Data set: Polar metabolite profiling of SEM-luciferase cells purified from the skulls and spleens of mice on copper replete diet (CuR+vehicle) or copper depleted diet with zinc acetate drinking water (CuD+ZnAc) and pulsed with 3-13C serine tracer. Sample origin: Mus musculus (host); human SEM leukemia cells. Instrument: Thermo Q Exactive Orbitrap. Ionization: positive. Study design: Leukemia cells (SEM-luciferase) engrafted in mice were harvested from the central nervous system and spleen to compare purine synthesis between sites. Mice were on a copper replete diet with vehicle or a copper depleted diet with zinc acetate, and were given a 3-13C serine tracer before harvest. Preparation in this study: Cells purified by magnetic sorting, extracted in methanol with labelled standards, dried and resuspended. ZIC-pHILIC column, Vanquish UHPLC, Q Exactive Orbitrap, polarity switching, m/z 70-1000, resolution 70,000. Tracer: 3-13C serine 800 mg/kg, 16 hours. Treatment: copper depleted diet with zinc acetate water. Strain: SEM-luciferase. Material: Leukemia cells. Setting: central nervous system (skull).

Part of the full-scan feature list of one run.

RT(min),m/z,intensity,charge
13.00,367.075,1.1e6,-
13.04,988.626,1.3e5,-
13.06,144.101,1.6e5,-
13.06,621.786,1.4e5,-
13.07,309.029,2.8e5,-
13.13,477.034,3.5e5,-
13.25,118.090,1.1e5,-
13.31,117.113,1.3e5,-
13.35,142.938,1.9e5,-
13.35,119.085,1.7e5,-
13.35,142.947,1.5e5,-
13.35,162.008,1.4e5,-
13.35,179.034,1.1e5,-
13.35,164.929,1.1e5,-
13.37,128.953,2.2e5,-
13.37,164.920,1.8e5,-
13.45,216.629,1.3e5,-
13.47,131.085,1.2e5,-
13.47,110.071,1.1e5,-
13.50,449.311,1.9e5,-
13.50,463.977,1.7e5,-
13.52,366.022,8.1e5,-
13.52,443.279,3.0e5,-
13.52,388.003,2.2e5,-
13.52,419.059,2.0e5,-
13.52,381.995,1.3e5,-
13.54,325.147,2.7e5,-
13.54,463.070,2.2e5,-
13.54,425.117,1.7e5,-
13.54,73.901,1.6e5,-
13.54,473.235,1.1e5,-
13.56,212.053,1.3e6,1
13.56,258.053,1.2e6,1
13.56,380.110,1.0e6,1
13.56,681.068,3.2e5,-
13.56,166.049,2.3e5,-
13.56,555.113,2.2e5,-
13.56,73.902,2.0e5,-
13.56,268.037,1.9e5,-
13.56,752.482,1.1e5,-
13.56,299.076,1.1e5,-
13.58,240.046,4.5e5,-
13.58,687.077,4.1e5,1
13.58,660.138,3.7e5,1
13.58,222.036,2.4e5,-
13.58,156.028,1.4e5,-
13.58,184.060,1.3e5,-
13.60,322.079,3.3e5,-
13.60,828.392,2.2e5,-
13.60,339.087,2.1e5,-
13.62,176.033,2.9e5,-
13.62,147.105,2.9e5,-
13.62,138.018,1.7e5,-
13.62,715.280,1.5e5,-
13.64,780.034,2.5e5,-
13.64,194.084,1.8e5,-
13.64,152.033,1.5e5,-
13.64,367.025,1.2e5,-
13.66,715.194,2.6e5,-
13.66,660.021,1.9e5,-
13.66,204.132,1.3e5,-
13.66,196.096,1.1e5,-
13.66,254.102,1.1e5,-
13.68,659.713,4.8e5,-
13.68,712.187,1.7e5,-
13.70,101.107,1.6e5,-
13.70,512.113,1.5e5,-
13.72,857.541,5.4e5,-
13.72,952.385,4.0e5,-
13.72,621.284,3.2e5,-
13.72,399.122,3.2e5,-
13.74,779.305,6.3e5,-
13.74,779.851,6.0e5,-
13.74,952.608,5.1e5,-
13.74,857.642,4.5e5,-
13.74,857.241,4.3e5,-
13.74,952.162,1.9e5,3
13.74,710.474,1.9e5,-
13.74,659.481,1.8e5,-
13.74,953.054,1.6e5,-
13.74,588.097,1.2e5,-
13.75,779.578,1.1e6,-
13.75,714.442,1.1e6,3
13.75,358.184,8.2e5,1
13.75,191.102,7.4e5,-
13.75,112.075,2.9e5,-
13.75,709.939,2.1e5,-
13.75,174.123,1.4e5,-
13.75,993.884,1.3e5,-
13.75,189.172,1.3e5,-
13.77,129.102,1.5e6,1
13.77,779.396,9.8e5,-
13.77,779.214,3.8e5,-
13.77,154.123,2.2e5,-
13.77,713.192,1.7e5,-
13.77,99.091,1.2e5,-
13.79,147.106,6.7e5,-
13.79,714.359,6.5e5,-
13.79,293.208,4.3e5,-
13.79,257.227,3.4e5,-
13.79,857.841,2.6e5,-
13.79,715.278,2.4e5,-
13.79,618.165,2.1e5,-
13.81,714.943,1.2e6,-
13.81,148.109,7.4e5,-
13.81,147.107,4.4e5,-
13.81,147.120,2.8e5,-
13.81,213.096,2.8e5,-
13.81,119.085,1.9e5,-
13.81,157.079,1.3e5,-
13.83,191.076,1.2e6,-
13.83,779.487,1.1e6,-
13.83,857.341,7.0e5,-
13.83,245.227,5.0e5,-
13.83,146.165,3.8e5,-
13.85,857.441,5.7e5,-
13.85,952.718,5.4e5,-
13.85,359.147,2.6e5,-
13.85,660.099,2.3e5,-
13.85,952.941,1.7e5,-
13.85,147.065,1.6e5,-
13.87,779.760,1.1e6,-
13.89,267.054,1.1e5,-
13.91,169.094,9.4e5,-
13.91,659.945,2.2e5,-
13.91,289.044,1.1e5,-
13.93,857.140,4.0e5,-
13.93,659.791,3.1e5,-
13.93,659.867,3.1e5,-
13.93,289.034,1.6e5,-
13.95,715.110,4.3e5,-
13.95,659.560,2.3e5,-
13.97,128.070,7.1e5,-
13.97,715.027,5.9e5,-
13.97,231.065,1.3e5,-
13.99,857.741,3.2e5,-
14.01,779.670,1.1e6,-
14.01,714.276,1.9e5,-
14.01,371.003,1.3e5,-
14.01,600.965,1.1e5,-
14.03,779.942,3.9e5,-
14.03,659.481,1.2e5,-
14.05,366.048,3.1e5,-
14.05,119.085,2.0e5,-
14.07,659.636,2.7e5,-
14.07,713.359,1.1e5,-
14.10,120.101,7.3e5,-
14.10,711.190,1.5e5,-
14.10,621.034,1.4e5,-
14.12,118.090,1.1e5,-
14.14,621.660,1.5e5,-
14.14,709.938,1.1e5,-
14.18,175.109,7.3e5,-
14.18,175.108,3.1e5,-
14.20,119.085,2.0e5,-
14.20,386.187,1.3e5,-
14.22,175.055,2.4e5,-
14.22,828.560,1.8e5,-
14.22,660.021,1.1e5,-
14.24,157.169,2.1e5,-
14.24,706.192,1.6e5,-
14.24,177.125,1.5e5,-
14.24,708.454,1.4e5,-
14.24,144.174,1.1e5,-
14.26,158.092,1.3e6,1
14.26,175.126,7.6e5,-
14.26,621.535,3.0e5,-
14.26,175.131,2.3e5,-
14.26,993.483,1.2e5,-
14.26,175.137,1.1e5,-
14.28,219.079,4.7e5,-
14.28,70.065,4.2e5,-
14.28,119.085,2.0e5,-
14.28,213.073,1.2e5,-
14.28,349.214,1.2e5,-
14.30,197.100,1.2e6,1
14.30,253.090,1.4e5,-
14.32,428.011,7.7e5,1
14.32,184.123,7.2e5,-
14.32,130.097,6.7e5,-
14.32,219.105,3.8e5,-
14.32,621.160,2.3e5,-
14.32,157.108,2.0e5,-
14.32,127.097,1.6e5,-
14.32,138.105,1.6e5,-
14.32,382.111,1.2e5,-
14.32,122.084,1.2e5,-
14.34,175.057,2.7e5,-
14.34,179.090,1.6e5,-
14.34,175.133,1.6e5,-
14.34,167.103,1.4e5,-
14.34,114.102,1.2e5,-
14.34,952.498,1.2e5,-
14.36,175.112,9.3e5,-
14.36,368.297,1.1e5,-
14.38,207.107,1.9e5,-
14.39,184.129,2.5e5,-
14.43,118.081,1.2e5,-
14.45,175.182,1.8e5,-
14.49,712.330,1.4e5,-
14.51,119.085,2.1e5,-
14.53,618.040,1.9e5,-
14.53,618.165,1.5e5,-
14.57,779.851,1.4e5,-
14.57,117.113,1.2e5,-
14.59,521.031,3.2e5,1
14.69,621.660,1.1e5,-
14.71,443.279,1.1e5,-
14.78,714.525,2.8e5,-
14.78,779.396,1.3e5,-
14.80,706.192,1.1e5,-
14.84,706.050,1.7e5,-
14.92,252.157,1.5e5,-
14.96,712.331,1.1e5,-
15.16,147.076,1.4e5,-
15.21,258.102,1.4e5,-
15.29,456.912,3.9e5,1
15.29,714.527,2.4e5,-
15.29,710.475,1.3e5,-
15.35,429.975,3.2e5,-
15.35,119.085,2.2e5,-
15.37,434.931,1.7e5,-
15.39,714.861,1.7e5,-
15.39,444.283,1.6e5,-
15.39,554.871,1.2e5,-
15.41,330.250,1.2e5,-
15.41,708.481,1.1e5,-
15.43,779.579,1.6e5,-
15.43,621.535,1.5e5,-
15.45,779.487,1.5e5,-
15.57,119.085,2.1e5,-
15.57,712.187,1.9e5,-
15.57,617.789,1.6e5,-
15.66,119.085,2.4e5,-
15.80,190.107,1.7e5,-
15.80,284.187,1.4e5,-
15.84,712.044,1.4e5,-
15.86,119.085,2.4e5,-
15.86,617.915,1.6e5,-
15.86,432.362,1.2e5,-
15.88,353.308,1.1e5,-
15.92,383.380,1.9e5,-
15.92,828.393,1.9e5,-
15.92,116.045,1.2e5,-
15.94,712.330,1.4e5,-
15.94,340.196,1.1e5,-
15.96,336.312,2.8e5,1
15.98,119.085,2.3e5,-
15.98,828.058,2.1e5,-
16.00,203.061,1.2e5,-
16.04,827.891,1.9e5,-
16.04,621.661,1.3e5,-
16.13,706.049,1.6e5,-
16.15,339.248,1.7e5,-
16.17,436.316,1.8e5,-
16.17,399.372,1.3e5,-
16.19,431.359,4.3e5,-
16.21,828.560,1.1e5,-
16.23,289.239,2.7e5,-
16.23,710.331,2.7e5,-
16.23,709.616,1.6e5,-
16.25,247.082,1.3e5,-
16.27,324.203,3.6e5,-
16.31,273.246,4.9e5,-
16.31,296.034,2.7e5,-
16.31,119.085,2.0e5,-
16.33,621.285,2.8e5,-
16.45,119.085,2.3e5,-
16.57,119.085,2.4e5,-
16.57,618.165,1.9e5,-
16.57,710.476,1.4e5,-
17.00,119.085,2.3e5,-
17.12,621.159,1.1e5,-
